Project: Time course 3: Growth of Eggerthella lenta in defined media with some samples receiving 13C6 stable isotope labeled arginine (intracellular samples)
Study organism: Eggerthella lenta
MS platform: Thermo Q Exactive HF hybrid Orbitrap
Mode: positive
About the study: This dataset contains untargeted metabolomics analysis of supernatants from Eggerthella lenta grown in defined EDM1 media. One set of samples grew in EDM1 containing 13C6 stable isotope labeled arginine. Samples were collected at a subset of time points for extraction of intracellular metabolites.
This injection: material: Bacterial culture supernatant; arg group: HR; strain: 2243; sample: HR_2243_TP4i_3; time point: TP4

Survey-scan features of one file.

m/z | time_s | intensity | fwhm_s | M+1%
196.2212 | 567 | 7.2e4 | 7 | -
146.0272 | 567 | 6.8e4 | 34 | -
117.1040 | 567 | 6.7e4 | 3 | -
111.0554 | 567 | 6.2e4 | 17 | -
61.0593 | 567 | 5.7e4 | 3 | -
136.1460 | 567 | 5.3e4 | 3 | -
112.0870 | 567 | 5.2e4 | 6 | -
87.0918 | 567 | 2.9e5 | 9 | -
203.1218 | 567 | 2.6e5 | 6 | -
104.0707 | 567 | 1.4e5 | 20 | -
562.3443 | 567 | 8.0e4 | 5 | -
158.0964 | 567 | 6.8e4 | 7 | -
139.0504 | 567 | 6.6e4 | 8 | -
141.9837 | 567 | 5.1e4 | 11 | -
90.0551 | 568 | 4.6e5 | 3 | -
198.1770 | 568 | 2.6e5 | 13 | -
301.0984 | 568 | 2.1e5 | 6 | -
170.0273 | 568 | 7.8e4 | 8 | -
313.1438 | 568 | 6.7e4 | 22 | -
95.0493 | 569 | 2.8e5 | 6 | -
103.9557 | 569 | 1.7e5 | 6 | -
106.0864 | 569 | 7.7e4 | 13 | -
196.1194 | 569 | 6.0e4 | 5 | -
123.9645 | 569 | 4.7e4 | 2 | -
146.9806 | 570 | 6.4e5 | 4 | -
165.0967 | 570 | 4.1e5 | 4 | -
214.1444 | 570 | 2.6e5 | 13 | -
311.1661 | 570 | 2.1e5 | 2 | -
136.0620 | 570 | 1.8e5 | 13 | -
75.0999 | 570 | 1.1e5 | 31 | -
176.1034 | 570 | 7.1e4 | 4 | -
179.1238 | 571 | 3.5e5 | 4 | -
196.1806 | 571 | 1.9e5 | 6 | -
156.0846 | 571 | 1.8e5 | 4 | -
215.1054 | 571 | 1.5e5 | 3 | -
122.0813 | 571 | 5.9e4 | 4 | -
169.0948 | 571 | 3.3e5 | 3 | -
83.0605 | 571 | 1.1e5 | 16 | -
129.1024 | 572 | 6.3e5 | 3 | -
153.1331 | 572 | 4.5e5 | 3 | -
148.1101 | 572 | 2.4e5 | 4 | -
155.1272 | 572 | 1.0e5 | 3 | -
101.1075 | 572 | 6.9e4 | 3 | -
217.0981 | 572 | 6.4e4 | 6 | -
150.1128 | 572 | 4.5e4 | 13 | -
87.0918 | 572 | 2.6e5 | 14 | -
196.1593 | 573 | 1.6e5 | 5 | -
77.0374 | 573 | 9.3e4 | 4 | -
78.0421 | 573 | 6.2e4 | 6 | -
76.0306 | 574 | 1.1e5 | 4 | -
136.1075 | 574 | 6.0e5 | 5 | -
139.1206 | 574 | 5.5e5 | 5 | -
214.1500 | 574 | 3.2e5 | 9 | -
140.1083 | 574 | 3.0e5 | 5 | -
137.6594 | 574 | 2.7e5 | 4 | -
214.0351 | 574 | 2.7e5 | 9 | -
138.5723 | 574 | 2.6e5 | 5 | -
103.0770 | 574 | 2.4e5 | 4 | -
121.4625 | 574 | 2.0e5 | 4 | -
120.7142 | 574 | 1.7e5 | 5 | -
329.1404 | 574 | 1.6e5 | 5 | -
240.0391 | 574 | 1.2e5 | 9 | -
92.0892 | 574 | 1.0e5 | 5 | -
233.1221 | 574 | 9.0e4 | 57 | -
118.0968 | 574 | 9.0e4 | 4 | -
140.9969 | 574 | 7.8e4 | 4 | -
218.0913 | 574 | 5.4e4 | 9 | -
270.2041 | 575 | 5.2e5 | 4 | -
160.0961 | 575 | 5.1e5 | 6 | -
274.2175 | 575 | 3.6e5 | 4 | -
73.0753 | 575 | 3.2e5 | 5 | -
105.0449 | 575 | 2.2e5 | 53 | -
395.1798 | 575 | 1.5e5 | 6 | -
238.0390 | 575 | 1.5e5 | 5 | -
121.4644 | 575 | 1.0e5 | 6 | -
91.1052 | 575 | 9.7e4 | 6 | -
120.7122 | 575 | 9.5e4 | 4 | -
232.1141 | 575 | 7.2e4 | 20 | -
101.0896 | 575 | 4.9e4 | 4 | -
134.0943 | 575 | 1.4e5 | 5 | -
137.6569 | 575 | 1.3e5 | 5 | -
97.0762 | 575 | 1.1e5 | 6 | -
89.0895 | 575 | 1.0e5 | 7 | -
121.0834 | 576 | 4.4e5 | 3 | -
106.0500 | 576 | 9.4e4 | 13 | -
119.0858 | 576 | 6.4e4 | 9 | -
214.1055 | 577 | 6.0e5 | 57 | -
95.0493 | 577 | 3.3e5 | 8 | -
493.1568 | 577 | 1.9e5 | 8 | -
427.1176 | 577 | 1.7e5 | 6 | -
138.1465 | 577 | 1.6e5 | 8 | -
120.0949 | 577 | 1.2e5 | 6 | -
333.1361 | 577 | 6.4e4 | 5 | -
197.1342 | 577 | 6.2e4 | 5 | -
214.1124 | 577 | 1.8e5 | 4 | -
331.1408 | 577 | 9.9e4 | 8 | -
130.1592 | 577 | 6.7e4 | 3 | -
138.0918 | 578 | 1.2e5 | 5 | -
196.1783 | 579 | 1.7e5 | 5 | -
196.1878 | 579 | 6.0e4 | 10 | -
142.9914 | 579 | 5.9e4 | 9 | -
214.1090 | 579 | 3.8e5 | 5 | -
282.0580 | 579 | 1.8e5 | 4 | -
215.1049 | 579 | 9.8e4 | 2 | -
141.9836 | 579 | 8.9e4 | 10 | -
429.1178 | 579 | 7.8e4 | 6 | -
78.0422 | 579 | 5.5e4 | 3 | -
213.9762 | 579 | 4.8e4 | 15 | -
139.9881 | 580 | 2.3e5 | 9 | -
184.9858 | 581 | 6.4e5 | 11 | 8
102.0931 | 581 | 1.8e5 | 3 | -
196.1806 | 581 | 1.6e5 | 11 | -
140.9960 | 581 | 1.5e5 | 17 | -
138.0861 | 581 | 1.2e5 | 4 | -
292.0111 | 581 | 1.2e5 | 5 | -
236.9571 | 581 | 8.5e4 | 14 | -
98.9615 | 581 | 8.2e4 | 11 | -
240.1459 | 581 | 8.1e4 | 5 | -
562.3436 | 581 | 6.5e4 | 9 | -
161.9699 | 581 | 6.2e4 | 15 | -
389.9883 | 581 | 5.3e4 | 8 | -
139.1229 | 581 | 5.2e4 | 5 | -
157.0741 | 581 | 4.6e4 | 3 | -
60.0446 | 581 | 4.4e5 | 34 | -
110.0715 | 581 | 3.2e5 | 7 | -
143.9592 | 581 | 3.0e5 | 10 | -
214.0671 | 581 | 2.2e5 | 7 | -
145.9548 | 581 | 1.2e5 | 8 | -
214.9772 | 581 | 1.1e5 | 25 | -
116.9721 | 581 | 9.0e4 | 7 | -
117.9799 | 581 | 4.5e4 | 4 | -
231.1303 | 582 | 7.9e4 | 7 | -
290.0103 | 582 | 7.7e4 | 10 | -
198.1959 | 582 | 6.0e4 | 3 | -
114.9564 | 582 | 4.8e4 | 15 | -
214.0566 | 582 | 7.2e4 | 6 | -
73.0762 | 582 | 5.5e4 | 15 | -
145.1703 | 582 | 4.6e4 | 7 | -
86.0602 | 583 | 1.7e5 | 41 | -
92.0370 | 583 | 5.8e4 | 18 | -
198.1770 | 583 | 2.4e5 | 5 | -
158.0235 | 583 | 1.4e5 | 4 | -
387.9875 | 583 | 6.9e4 | 10 | -
214.2041 | 583 | 5.7e4 | 19 | -
98.0714 | 583 | 5.6e4 | 15 | -
219.0482 | 583 | 5.6e4 | 8 | -
214.0553 | 584 | 8.7e4 | 8 | -
359.0583 | 584 | 4.7e4 | 3 | -
192.1017 | 584 | 4.6e4 | 55 | -
74.0602 | 585 | 1.8e5 | 31 | -
197.1681 | 585 | 7.9e4 | 10 | -
213.9674 | 586 | 4.3e4 | 13 | -
120.0809 | 586 | 3.8e5 | 4 | -
120.0658 | 586 | 3.5e5 | 36 | -
214.1494 | 586 | 3.0e5 | 4 | -
70.0653 | 586 | 3.0e5 | 9 | -
88.0758 | 586 | 2.2e5 | 22 | -
259.0603 | 586 | 1.5e5 | 4 | -
106.0499 | 586 | 7.0e4 | 5 | -
118.0674 | 586 | 6.1e4 | 3 | -
90.0551 | 587 | 5.9e5 | 11 | -
150.1128 | 587 | 4.7e4 | 23 | -
214.0639 | 587 | 2.1e5 | 13 | -
215.0808 | 587 | 1.4e5 | 5 | -
214.1524 | 587 | 7.4e4 | 6 | -
196.1186 | 587 | 6.3e4 | 17 | -
158.0195 | 587 | 6.1e4 | 11 | -
196.1523 | 587 | 6.0e4 | 9 | -
214.0963 | 588 | 4.1e5 | 3 | -
214.1227 | 588 | 7.9e4 | 4 | -
159.0268 | 588 | 5.5e4 | 26 | -
214.1192 | 588 | 1.4e5 | 20 | -
214.0569 | 589 | 8.7e4 | 4 | -
375.2766 | 589 | 6.4e4 | 3 | -
105.9540 | 589 | 5.6e4 | 5 | -
157.0839 | 589 | 5.4e4 | 16 | -
262.9077 | 589 | 5.1e4 | 4 | -
215.1514 | 589 | 4.6e4 | 21 | -
234.9565 | 590 | 7.8e4 | 12 | -
291.9070 | 590 | 1.3e5 | 11 | -
142.9483 | 590 | 1.3e5 | 9 | -
348.8582 | 590 | 1.1e5 | 8 | -
370.8402 | 590 | 6.9e4 | 4 | -
196.2214 | 590 | 6.1e4 | 19 | -
61.0399 | 591 | 1.8e5 | 35 | -
196.1803 | 591 | 1.7e5 | 12 | -
231.1300 | 591 | 6.5e4 | 5 | -
114.1279 | 591 | 4.2e4 | 58 | -
95.0493 | 592 | 4.0e5 | 16 | -
88.0758 | 592 | 2.4e5 | 9 | -
215.1047 | 592 | 1.1e5 | 6 | -
125.0711 | 592 | 8.6e4 | 44 | -
195.1229 | 592 | 5.3e4 | 26 | -
182.1906 | 592 | 4.3e4 | 42 | -
90.0551 | 592 | 5.4e5 | 10 | 5
214.0706 | 592 | 3.9e5 | 23 | -
214.0349 | 592 | 3.4e5 | 4 | -
198.1770 | 592 | 2.4e5 | 10 | -
74.0602 | 592 | 2.0e5 | 7 | -
86.0602 | 592 | 1.9e5 | 8 | -
